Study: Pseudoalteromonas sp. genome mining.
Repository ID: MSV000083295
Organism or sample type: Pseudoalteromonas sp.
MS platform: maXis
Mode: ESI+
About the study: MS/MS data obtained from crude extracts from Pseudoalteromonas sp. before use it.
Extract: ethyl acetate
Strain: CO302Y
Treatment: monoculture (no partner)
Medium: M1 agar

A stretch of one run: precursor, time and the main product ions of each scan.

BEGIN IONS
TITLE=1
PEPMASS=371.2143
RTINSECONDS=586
112.073 21
125.081 6
130.062 6
132.041 39
136.059 5
184.073 5
196.198 5
201.101 13
204.173 6
206.186 7
214.153 6
222.182 65
223.191 6
224.199 100
225.202 10
240.192 12
247.078 6
343.243 14
END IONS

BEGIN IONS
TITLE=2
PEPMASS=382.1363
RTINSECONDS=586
112.074 15
132.043 25
136.060 18
182.047 84
183.054 16
194.052 16
201.100 18
220.206 22
229.090 13
236.200 66
236.235 23
238.215 92
249.196 14
250.110 100
254.211 27
357.248 24
380.279 13
380.350 15
END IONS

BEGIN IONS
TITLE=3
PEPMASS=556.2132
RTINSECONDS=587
159.029 28
195.069 12
209.085 45
225.105 8
261.118 20
262.117 9
266.109 100
267.113 19
280.125 59
281.129 11
296.181 14
308.156 13
330.140 9
419.187 21
420.191 10
421.205 11
437.198 48
438.198 12
END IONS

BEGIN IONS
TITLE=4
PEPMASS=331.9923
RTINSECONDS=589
195.987 16
196.994 18
210.001 22
211.011 13
225.027 12
228.966 23
237.996 12
239.005 27
240.976 11
242.980 20
243.990 100
244.989 14
245.986 8
258.005 23
270.978 14
286.001 99
287.006 12
287.997 12
END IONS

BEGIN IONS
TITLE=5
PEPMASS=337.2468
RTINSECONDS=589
98.096 38
121.103 40
167.080 45
192.976 56
197.122 44
209.042 40
209.100 59
210.991 48
224.128 100
229.000 54
236.233 49
241.013 40
247.009 79
276.165 48
277.133 44
288.994 40
304.939 43
335.214 42
END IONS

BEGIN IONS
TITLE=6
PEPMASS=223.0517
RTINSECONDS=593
133.009 3
147.091 4
163.967 4
169.026 3
169.957 3
175.081 3
189.019 3
191.000 81
192.001 13
192.995 6
197.971 3
207.030 100
208.035 16
209.011 76
210.005 12
211.008 5
214.981 3
END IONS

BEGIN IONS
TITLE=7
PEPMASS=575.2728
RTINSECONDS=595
136.061 52
224.198 25
226.081 22
268.132 100
269.134 36
270.151 18
281.134 20
335.202 72
336.203 32
347.198 26
384.223 22
422.232 88
423.224 20
424.241 34
425.251 24
440.240 74
442.256 55
573.301 19
END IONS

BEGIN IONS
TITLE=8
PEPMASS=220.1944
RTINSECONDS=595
106.064 60
108.083 13
120.041 17
128.049 10
133.090 11
134.098 10
158.028 10
164.976 11
172.069 9
184.049 9
185.099 19
190.996 75
196.920 9
200.099 11
207.029 100
209.011 55
213.009 9
215.151 11
END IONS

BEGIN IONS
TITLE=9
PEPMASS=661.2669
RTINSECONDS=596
133.045 14
159.027 16
207.100 15
277.160 11
290.145 21
291.157 13
346.211 14
361.186 39
368.152 13
389.220 100
390.222 24
439.198 25
453.196 12
542.263 17
638.348 12
643.317 11
645.365 11
659.463 16
END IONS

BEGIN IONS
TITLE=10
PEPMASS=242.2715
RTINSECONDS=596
95.062 4
99.010 8
104.046 4
118.061 6
120.043 48
121.042 8
127.068 4
132.042 18
136.094 5
146.057 100
147.060 7
149.092 5
150.053 7
174.054 27
175.059 13
194.074 4
211.011 4
239.105 4
END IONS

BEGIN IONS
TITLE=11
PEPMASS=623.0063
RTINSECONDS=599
269.934 8
289.940 7
311.950 6
331.953 14
351.956 11
353.227 7
391.972 5
393.970 24
413.979 10
415.971 11
455.984 18
457.983 7
475.992 29
477.989 42
478.986 5
540.004 100
541.007 10
558.017 33
END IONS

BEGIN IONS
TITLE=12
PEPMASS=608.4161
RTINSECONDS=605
208.204 26
209.206 4
222.218 14
339.239 100
340.244 27
341.245 3
353.255 61
354.259 10
371.274 3
606.415 3
END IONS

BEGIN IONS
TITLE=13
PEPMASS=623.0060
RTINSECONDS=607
269.933 8
289.943 8
331.951 12
351.956 9
393.968 23
413.977 14
415.971 14
455.988 20
457.975 10
475.997 19
476.993 7
477.988 39
478.984 7
486.287 10
540.004 100
541.005 10
558.015 34
559.016 6
END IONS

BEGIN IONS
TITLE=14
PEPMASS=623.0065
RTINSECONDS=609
192.137 12
289.941 12
314.171 6
323.143 8
331.952 10
351.958 7
353.952 6
393.970 26
413.978 15
415.968 23
455.987 22
475.990 24
477.990 23
478.981 6
486.285 15
540.004 100
541.006 9
558.014 39
END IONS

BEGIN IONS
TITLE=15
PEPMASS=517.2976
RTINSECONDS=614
132.042 21
163.130 25
208.203 41
219.111 36
220.205 25
222.181 37
231.175 21
257.125 63
258.123 35
271.144 50
274.156 68
275.155 24
280.109 23
339.239 28
356.247 100
357.251 28
381.260 34
499.304 42
END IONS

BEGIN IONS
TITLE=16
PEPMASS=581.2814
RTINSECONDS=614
136.057 13
148.070 13
159.111 13
197.076 100
237.032 14
252.135 15
272.093 20
293.164 13
339.250 15
347.235 21
349.207 14
362.352 13
383.089 13
407.219 75
435.256 16
579.204 19
579.286 23
579.411 21
END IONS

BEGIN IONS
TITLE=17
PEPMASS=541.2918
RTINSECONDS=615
111.083 5
136.057 5
147.116 7
159.112 7
171.112 7
173.138 7
175.100 8
227.175 8
337.221 13
347.221 6
349.218 19
358.217 6
367.225 100
368.229 17
369.244 6
391.271 14
539.277 5
539.330 5
END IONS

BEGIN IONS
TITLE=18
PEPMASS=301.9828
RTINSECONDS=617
179.990 4
196.995 3
207.987 8
208.992 3
210.002 6
212.015 11
222.002 3
239.958 4
240.966 43
241.969 6
242.966 4
255.990 100
256.992 13
257.985 7
END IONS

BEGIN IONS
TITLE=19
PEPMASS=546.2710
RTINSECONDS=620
146.056 11
151.145 12
158.058 44
172.066 10
186.125 12
199.087 23
200.098 15
202.087 14
225.100 30
245.089 24
252.237 9
256.198 11
279.189 12
284.199 100
285.202 21
325.222 9
381.245 12
382.258 12
END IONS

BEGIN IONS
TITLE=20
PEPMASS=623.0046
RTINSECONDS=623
331.953 4
393.968 8
413.975 5
415.972 6
455.987 7
475.992 8
477.991 12
540.005 39
541.003 4
558.015 12
621.419 100
END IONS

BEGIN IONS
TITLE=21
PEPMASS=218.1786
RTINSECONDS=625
106.062 33
118.064 100
119.069 81
119.089 14
120.076 26
126.985 15
132.078 13
135.930 15
141.066 12
142.077 15
146.094 31
155.047 15
156.044 28
163.075 23
166.076 14
173.012 14
176.144 14
182.162 12
END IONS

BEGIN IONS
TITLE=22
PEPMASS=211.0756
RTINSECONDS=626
115.051 4
140.047 5
166.062 4
167.058 18
168.064 6
169.074 91
170.076 14
185.069 3
192.067 5
193.074 100
194.077 16
END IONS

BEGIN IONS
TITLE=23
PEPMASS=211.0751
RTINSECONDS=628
95.048 5
100.969 6
107.042 5
109.062 7
111.049 6
113.036 5
140.049 8
167.054 10
168.068 6
169.074 100
170.075 14
185.078 9
190.971 5
191.106 6
192.065 11
193.073 99
194.075 33
209.154 9
END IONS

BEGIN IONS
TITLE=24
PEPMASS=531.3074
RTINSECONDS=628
209.110 9
219.107 10
222.220 12
225.096 16
233.129 9
234.220 11
236.205 14
240.175 100
241.174 9
256.142 9
274.160 10
310.118 10
353.259 10
370.258 21
394.284 18
398.243 9
513.319 16
514.333 11
END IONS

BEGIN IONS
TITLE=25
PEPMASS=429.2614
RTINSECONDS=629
97.101 5
136.065 7
171.014 7
175.147 5
182.084 6
198.075 8
201.096 14
210.219 6
217.165 13
311.292 100
312.294 21
325.231 6
357.212 5
387.193 10
387.231 68
388.234 22
427.288 8
427.373 39
END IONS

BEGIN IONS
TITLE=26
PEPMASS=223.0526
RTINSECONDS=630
95.051 17
106.065 12
114.970 16
127.966 12
130.946 11
142.076 15
149.018 37
150.019 11
152.999 14
178.066 11
190.995 65
192.998 38
195.089 13
207.029 100
207.101 12
208.032 35
209.012 100
210.006 13
END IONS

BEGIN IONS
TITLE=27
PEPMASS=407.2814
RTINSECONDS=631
119.032 9
121.083 10
137.004 24
140.068 10
156.018 12
164.085 9
167.079 12
181.106 13
186.091 10
202.155 10
207.025 14
208.031 14
223.059 13
225.042 44
316.299 24
360.235 10
391.234 100
392.246 18
END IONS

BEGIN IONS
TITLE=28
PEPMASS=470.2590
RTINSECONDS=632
97.090 21
136.113 25
149.095 17
170.197 22
172.069 22
207.199 21
211.091 17
218.111 18
224.104 17
237.102 100
238.103 33
239.113 32
240.120 18
339.243 56
340.246 45
349.225 81
437.155 18
452.270 98
END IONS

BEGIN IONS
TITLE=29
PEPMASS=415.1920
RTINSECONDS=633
107.084 13
119.084 100
122.101 7
135.077 11
136.085 8
145.102 9
167.128 14
184.065 7
206.189 13
230.207 7
233.125 10
249.202 8
291.160 8
313.781 7
349.217 9
353.223 7
381.289 8
412.390 11
END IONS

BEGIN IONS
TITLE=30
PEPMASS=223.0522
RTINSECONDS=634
109.060 13
121.080 12
122.053 12
123.047 13
137.957 23
149.018 13
149.112 15
164.003 17
171.012 13
180.976 14
189.014 13
190.997 100
191.998 34
207.030 85
208.030 55
209.011 44
209.077 15
210.009 38
END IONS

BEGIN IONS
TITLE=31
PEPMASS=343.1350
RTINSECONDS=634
97.027 34
116.968 33
121.102 32
149.089 33
158.990 33
178.121 100
179.122 33
201.029 32
207.139 42
215.076 45
239.069 37
285.107 47
295.130 37
305.219 37
325.767 33
327.245 59
328.134 38
341.195 61
END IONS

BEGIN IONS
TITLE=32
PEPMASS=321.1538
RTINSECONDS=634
121.064 25
123.042 48
137.059 24
143.081 26
151.109 24
171.078 40
180.114 28
197.079 100
199.075 71
203.101 32
231.099 73
235.093 54
243.134 26
247.098 24
263.124 46
264.196 34
305.208 96
319.187 23
END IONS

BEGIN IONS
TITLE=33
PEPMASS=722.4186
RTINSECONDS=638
165.098 5
166.084 5
183.111 8
283.126 100
284.131 14
339.242 25
340.244 7
504.322 3
END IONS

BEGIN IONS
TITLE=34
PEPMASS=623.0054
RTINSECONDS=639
125.989 6
289.944 13
290.928 7
291.937 6
331.955 11
351.958 8
393.969 26
395.965 8
413.976 13
414.970 6
415.972 14
455.992 18
475.990 25
477.988 45
540.007 100
541.013 14
558.017 39
559.028 6
END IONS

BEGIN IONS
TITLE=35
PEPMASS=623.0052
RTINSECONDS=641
269.931 6
289.937 6
291.939 7
311.948 6
331.952 15
353.954 9
373.963 6
393.969 26
413.976 17
415.971 14
455.984 18
457.991 5
475.995 21
477.989 49
478.986 6
540.007 100
541.012 14
558.016 38
END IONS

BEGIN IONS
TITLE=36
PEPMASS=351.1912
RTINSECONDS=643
133.100 8
180.077 11
182.080 8
194.081 15
195.090 88
201.133 7
207.096 8
223.084 100
224.093 16
235.083 25
267.987 7
268.193 8
269.187 8
269.994 8
307.219 9
317.247 7
333.199 8
349.215 9
END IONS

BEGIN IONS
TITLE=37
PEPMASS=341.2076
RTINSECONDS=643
122.093 10
134.094 7
136.109 11
178.157 11
180.172 8
181.120 8
212.141 25
213.142 10
220.166 7
225.140 7
230.157 9
239.118 10
240.117 12
295.213 17
296.215 10
311.213 9
323.209 100
324.211 14
END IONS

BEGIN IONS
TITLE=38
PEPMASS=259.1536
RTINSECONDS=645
99.022 20
99.046 23
123.115 24
139.983 20
158.060 100
159.052 25
174.058 29
175.065 28
177.067 20
178.127 25
183.140 19
188.067 50
190.082 30
195.935 19
202.083 27
204.099 61
223.168 24
225.047 31
END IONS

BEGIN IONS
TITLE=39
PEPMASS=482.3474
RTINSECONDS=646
115.073 26
157.122 56
164.093 96
215.174 20
223.063 47
223.122 20
226.044 23
237.101 88
238.108 30
281.062 32
299.063 44
301.054 20
353.259 48
363.239 100
466.253 24
466.293 49
479.256 20
480.261 28
END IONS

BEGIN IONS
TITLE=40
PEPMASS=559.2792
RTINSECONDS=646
136.060 13
238.081 4
268.127 4
280.135 4
339.239 4
378.246 10
396.211 5
404.217 7
406.235 32
407.242 9
422.231 15
423.231 9
424.246 100
425.249 23
426.259 9
END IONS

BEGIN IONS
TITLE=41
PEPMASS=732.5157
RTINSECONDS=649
115.075 12
117.089 95
118.093 13
165.103 13
175.130 100
183.109 16
229.162 12
233.170 60
283.127 58
291.212 31
353.256 42
362.130 12
377.222 16
422.207 16
423.218 14
424.215 14
715.508 13
729.442 14
END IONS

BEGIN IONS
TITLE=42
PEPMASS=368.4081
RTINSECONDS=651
110.097 22
124.075 12
132.044 34
136.110 25
149.086 15
154.090 30
157.089 14
158.057 24
200.234 100
210.156 12
217.104 12
222.183 46
224.197 35
239.117 15
268.164 13
307.225 13
339.250 16
353.220 14
END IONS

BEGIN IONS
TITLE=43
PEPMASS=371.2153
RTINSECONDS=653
112.072 22
124.074 13
132.043 88
133.049 9
158.061 12
163.108 9
197.105 11
202.082 17
204.175 13
206.193 8
222.183 100
223.184 25
224.197 73
225.101 23
243.110 8
329.207 8
353.219 18
368.425 17
END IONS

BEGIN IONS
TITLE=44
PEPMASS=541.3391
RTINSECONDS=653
173.074 38
205.081 48
227.179 40
261.146 34
327.153 37
339.242 62
341.209 47
347.192 35
349.215 90
351.199 100
351.290 34
365.207 34
367.234 88
368.232 50
379.235 39
391.277 60
522.292 42
539.266 41
END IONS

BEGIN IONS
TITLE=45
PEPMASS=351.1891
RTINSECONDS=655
194.081 4
195.090 75
196.091 9
206.057 4
221.070 4
222.077 4
223.084 100
224.088 17
235.084 6
END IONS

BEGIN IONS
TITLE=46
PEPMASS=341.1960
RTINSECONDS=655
109.062 30
123.109 37
133.100 27
136.114 44
165.123 82
173.132 29
179.163 40
207.028 40
208.201 35
225.040 100
248.182 27
258.181 35
260.210 38
304.222 27
321.157 35
323.205 28
339.182 55
339.242 35
END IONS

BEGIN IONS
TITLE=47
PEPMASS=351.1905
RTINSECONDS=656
194.081 4
195.089 98
196.093 13
221.070 7
223.084 100
224.088 18
225.102 4
235.086 4
END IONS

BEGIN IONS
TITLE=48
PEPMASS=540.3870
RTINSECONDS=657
99.081 13
115.073 65
132.042 9
136.104 10
141.069 7
141.134 7
157.120 100
158.124 10
175.133 8
199.085 7
215.167 28
224.090 7
267.134 11
347.216 8
353.257 17
367.226 32
368.227 9
538.298 7
END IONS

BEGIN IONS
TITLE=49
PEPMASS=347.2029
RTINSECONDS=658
113.092 40
119.075 72
120.040 46
135.119 39
146.107 54
149.093 49
164.089 63
188.136 54
193.179 45
210.127 55
229.145 41
234.149 62
303.261 98
306.242 100
309.190 55
316.242 45
319.228 63
345.174 47
END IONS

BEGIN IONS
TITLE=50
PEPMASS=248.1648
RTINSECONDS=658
99.076 13
102.105 16
107.085 16
109.077 16
124.089 13
132.986 13
133.101 14
135.080 17
141.124 32
141.954 12
145.091 16
158.153 100
159.155 27
166.080 12
178.099 19
194.083 16
205.158 13
231.095 13
END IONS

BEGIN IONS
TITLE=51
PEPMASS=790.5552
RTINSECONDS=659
115.072 24
117.090 100
118.094 7
157.119 13
175.134 44
233.175 53
234.177 9
287.146 8
349.256 13
355.228 8
383.232 6
423.264 9
429.162 8
449.288 6
481.276 7
640.380 6
773.588 8
788.565 8
END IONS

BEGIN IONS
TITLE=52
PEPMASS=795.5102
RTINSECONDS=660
175.127 100
END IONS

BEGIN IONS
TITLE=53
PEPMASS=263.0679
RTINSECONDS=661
110.058 4
119.033 4
121.099 9
122.033 6
123.022 5
140.048 18
147.047 4
148.113 5
153.073 5
162.084 5
165.070 4
166.059 4
167.058 100
168.059 25
172.062 4
185.069 58
186.018 5
220.165 4
END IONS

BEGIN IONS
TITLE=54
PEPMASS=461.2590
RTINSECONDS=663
206.189 9
211.121 33
212.123 6
212.235 14
238.108 5
239.115 32
240.123 6
323.246 6
330.135 7
337.226 10
349.225 6
366.406 17
367.411 8
415.272 10
443.268 100
444.272 41
458.473 13
459.473 9
END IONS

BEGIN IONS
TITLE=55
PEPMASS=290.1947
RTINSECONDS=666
102.044 62
105.066 61
120.045 48
125.106 60
128.048 82
137.052 52
146.061 62
147.060 65
162.085 61
171.106 48
194.044 60
194.121 65
206.187 50
226.162 53
230.149 51
248.154 52
251.132 52
274.143 100
END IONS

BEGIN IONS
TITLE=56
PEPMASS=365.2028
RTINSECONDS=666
95.080 45
124.024 50
151.042 41
161.136 61
173.828 55
174.946 46
186.099 44
190.090 46
211.079 42
217.135 40
234.131 100
235.130 76
247.209 41
250.078 46
264.231 59
294.197 54
329.257 52
363.169 86
END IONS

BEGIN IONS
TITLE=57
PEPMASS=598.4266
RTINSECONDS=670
97.068 17
99.081 15
115.072 20
117.088 20
157.119 100
158.127 14
159.138 15
179.101 14
215.162 21
331.236 13
344.219 24
345.199 35
346.205 14
351.253 11
353.250 14
356.138 20
436.244 12
563.364 12
END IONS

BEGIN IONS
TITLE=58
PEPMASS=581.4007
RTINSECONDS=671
115.072 71
157.119 30
221.151 100
233.178 30
254.094 18
256.113 23
271.111 18
280.219 19
305.210 23
321.239 18
339.234 21
345.210 31
349.212 20
391.219 20
401.337 19
475.323 33
508.265 18
567.390 48
END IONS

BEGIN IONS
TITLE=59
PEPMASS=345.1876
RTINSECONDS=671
96.082 13
110.095 13
122.095 14
136.110 76
147.113 15
150.125 21
156.080 21
193.177 32
196.205 20
225.219 16
226.158 12
226.231 15
227.118 21
250.176 24
298.223 14
325.227 100
326.230 35
343.235 73
END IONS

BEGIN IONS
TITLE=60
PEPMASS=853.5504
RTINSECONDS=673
117.090 100
233.168 62
353.257 71
402.166 99
484.303 76
851.585 80
END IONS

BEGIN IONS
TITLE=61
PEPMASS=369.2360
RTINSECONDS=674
97.089 5
122.093 7
206.188 13
208.201 6
238.105 6
239.116 9
240.172 14
241.177 5
248.198 7
253.135 6
258.184 6
323.246 17
339.238 11
341.256 8
351.241 100
352.244 28
353.253 6
367.227 13
END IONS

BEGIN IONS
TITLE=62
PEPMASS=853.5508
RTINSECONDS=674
102.072 22
125.095 22
168.106 21
173.129 28
177.116 23
267.132 21
283.111 21
291.216 21
339.241 27
349.209 30
350.265 22
365.218 20
402.161 65
518.335 25
519.332 37
563.301 20
580.331 24
851.565 100
END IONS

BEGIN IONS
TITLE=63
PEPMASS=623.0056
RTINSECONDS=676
269.935 6
289.936 6
329.956 6
331.952 14
338.209 6
351.963 7
373.963 7
393.970 30
411.981 8
413.975 13
415.968 15
455.984 25
457.980 11
475.992 30
477.988 48
540.005 100
541.006 11
558.016 29
END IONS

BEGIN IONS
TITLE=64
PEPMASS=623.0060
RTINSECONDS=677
274.929 6
329.959 6
331.952 8
333.946 8
338.211 14
351.955 9
353.957 8
393.971 20
413.979 14
415.976 11
416.953 6
455.986 19
475.992 30
477.987 49
540.006 100
541.010 10
558.019 28
559.018 6
END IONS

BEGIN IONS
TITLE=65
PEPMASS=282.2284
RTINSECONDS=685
95.073 5
96.078 7
97.061 5
97.081 6
107.084 9
132.078 10
137.099 6
138.098 7
149.023 10
150.022 10
167.069 7
222.220 71
223.224 11
224.235 5
225.227 6
240.230 100
241.233 18
254.242 11
END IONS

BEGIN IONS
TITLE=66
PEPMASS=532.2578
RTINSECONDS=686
132.041 23
146.056 23
174.082 16
202.085 17
209.108 28
225.102 81
236.195 20
238.215 36
239.114 21
270.186 35
339.239 100
344.134 23
377.261 67
378.264 39
505.344 25
515.256 19
515.325 40
516.328 24
END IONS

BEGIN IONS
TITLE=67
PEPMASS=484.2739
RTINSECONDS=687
130.061 3
136.110 3
199.119 3
206.189 8
211.121 16
212.127 5
237.099 11
238.109 5
239.117 23
240.111 4
251.117 13
321.230 6
339.238 5
349.225 100
350.229 22
351.233 5
466.283 22
467.285 12
END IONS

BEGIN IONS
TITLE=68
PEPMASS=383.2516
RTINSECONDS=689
170.056 30
220.201 11
222.220 9
234.184 11
254.186 11
262.213 9
263.211 9
291.164 14
292.184 9
336.221 20
337.263 12
339.234 10
353.257 17
355.273 16
365.257 100
366.264 18
381.207 22
381.281 27
END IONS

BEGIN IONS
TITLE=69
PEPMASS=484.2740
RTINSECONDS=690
130.064 5
199.121 4
206.188 8
211.121 16
212.127 6
237.098 8
238.107 5
239.115 22
240.118 4
250.107 3
251.115 6
321.227 4
323.244 5
339.244 4
349.226 100
350.228 29
466.283 27
467.288 16
END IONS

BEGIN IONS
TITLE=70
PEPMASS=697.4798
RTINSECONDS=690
99.080 11
115.073 56
117.090 9
133.084 15
146.093 13
157.120 100
158.127 9
168.105 10
175.093 9
341.216 9
379.227 12
425.218 14
433.244 9
505.329 9
630.253 10
693.467 14
694.488 29
695.453 13
END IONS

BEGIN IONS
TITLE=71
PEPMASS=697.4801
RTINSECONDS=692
99.077 12
102.070 14
115.073 42
117.090 20
131.086 9
157.119 100
158.125 14
177.110 10
215.159 16
236.200 9
311.202 10
339.246 13
341.222 38
379.238 13
393.253 10
694.333 11
694.488 17
695.484 10
END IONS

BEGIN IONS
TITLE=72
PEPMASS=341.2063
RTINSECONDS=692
136.110 33
140.141 90
144.078 20
146.060 10
160.071 24
171.092 10
172.073 100
173.074 22
189.099 36
201.099 9
225.105 14
239.112 10
270.183 11
299.211 77
300.210 13
323.205 24
324.206 11
325.233 13
END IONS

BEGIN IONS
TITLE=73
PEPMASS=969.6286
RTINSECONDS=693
115.075 34
117.088 100
131.093 26
175.111 23
175.133 66
190.122 16
233.170 34
234.179 17
339.246 19
393.248 19
408.301 15
496.332 20
496.829 19
965.723 44
966.710 18
966.760 25
967.646 32
967.738 24
END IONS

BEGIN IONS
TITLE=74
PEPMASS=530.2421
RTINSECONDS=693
172.074 100
173.077 16
177.064 88
178.045 24
209.070 36
210.075 36
213.100 15
220.164 19
236.198 17
311.172 21
329.183 62
330.188 15
341.182 37
342.124 31
353.221 29
365.222 18
383.229 21
500.264 31
END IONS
